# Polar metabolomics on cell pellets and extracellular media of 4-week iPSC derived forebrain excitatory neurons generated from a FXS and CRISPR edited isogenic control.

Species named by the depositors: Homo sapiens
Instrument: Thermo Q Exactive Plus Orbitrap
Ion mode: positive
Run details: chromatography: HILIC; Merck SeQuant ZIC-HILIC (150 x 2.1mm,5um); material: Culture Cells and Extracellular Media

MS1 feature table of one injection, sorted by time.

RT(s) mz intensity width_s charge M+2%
386 320.143 3.9e5 14 - -
386 141.066 1.9e5 45 - -
386 313.067 1.9e5 6 - -
386 146.165 1.7e5 45 - -
386 270.148 1.4e5 10 - -
386 500.296 1.2e5 13 - -
386 144.138 1.2e5 43 - -
386 213.094 1.0e5 16 - -
387 118.098 4.5e5 10 - -
387 99.092 1.3e5 9 - -
387 193.095 1.2e5 13 - -
387 278.123 1.1e5 7 - -
387 167.154 1.1e5 16 - -
389 144.102 2.8e5 19 - -
389 356.218 2.2e5 14 - -
389 146.081 2.1e5 47 - -
389 136.076 1.7e5 46 - -
389 74.096 1.5e5 13 - -
390 342.118 3.8e5 16 - -
390 136.022 2.5e5 49 - -
394 297.080 5.3e5 10 - -
394 70.062 5.1e5 14 - -
396 294.130 4.4e5 14 - -
396 253.116 4.4e5 9 - -
396 155.558 2.8e5 7 - -
397 145.097 3.2e5 248 - -
398 371.123 4.5e5 11 - -
398 226.045 4.0e5 11 - -
400 470.209 4.5e5 8 - -
400 354.169 4.2e5 18 - -
400 74.079 2.1e5 16 - -
401 338.182 4.0e5 17 - -
401 79.042 3.9e5 33 - -
401 377.128 2.6e5 14 - -
401 115.465 2.6e5 14 - -
403 451.183 4.7e5 23 - -
403 473.165 3.4e5 24 - -
403 220.093 2.3e5 10 - -
406 95.050 4.5e5 10 - -
407 91.055 5.7e5 16 - -
407 92.037 4.9e5 107 - -
407 118.065 4.3e5 14 - -
407 456.212 1.6e5 16 - -
408 240.108 3.8e5 8 - -
408 155.082 2.8e5 14 - -
411 183.076 3.6e5 13 - -
411 262.103 3.3e5 11 - -
411 166.050 2.8e5 7 - -
411 172.108 2.5e5 13 - -
411 479.210 2.4e5 7 - -
411 173.092 2.0e5 17 - -
411 430.205 9.4e4 11 - -
413 171.077 5.7e5 14 - -
413 284.085 3.5e5 16 - -
413 244.129 2.8e5 11 - -
413 609.713 1.4e5 11 - -
413 120.045 1.4e5 9 - -
413 202.084 1.2e5 9 - -
413 156.066 1.0e5 9 - -
413 97.085 8.0e4 19 - -
414 439.222 3.9e5 14 - -
414 89.071 3.2e5 14 - -
414 479.171 2.6e5 18 - -
414 155.154 1.2e5 6 - -
414 495.159 1.1e5 10 - -
415 429.201 5.1e5 17 - -
415 218.093 2.4e5 16 - -
415 218.137 2.1e5 10 - -
415 169.059 1.6e5 10 - -
415 957.346 1.2e5 6 - -
417 278.051 2.7e5 21 - -
417 162.103 2.0e5 13 - -
417 478.194 1.7e5 9 - -
417 188.071 1.6e5 14 - -
417 106.053 1.3e5 23 - -
417 170.096 9.3e4 14 - -
417 237.120 6.7e4 9 - -
418 111.056 4.8e5 17 - -
418 101.108 3.0e5 36 - -
418 281.109 2.1e5 16 - -
418 740.253 1.9e5 17 - -
418 318.073 1.4e5 13 - -
418 297.087 1.0e5 13 - -
418 119.086 8.5e4 16 - -
418 95.086 7.2e4 45 - -
418 120.056 6.9e4 17 - -
420 98.072 5.8e5 54 - -
420 162.098 2.5e5 13 - -
420 280.075 8.5e4 10 - -
420 175.119 8.3e4 19 - -
420 130.047 8.0e4 9 - -
420 168.069 7.0e4 6 - -
420 186.160 6.4e4 46 - -
420 105.070 5.7e4 40 - -
421 115.087 5.5e5 76 - -
421 144.982 4.5e5 21 - -
421 333.169 2.4e5 10 - -
421 416.373 2.1e5 27 - -
421 343.190 1.3e5 10 - -
421 167.154 1.0e5 93 - -
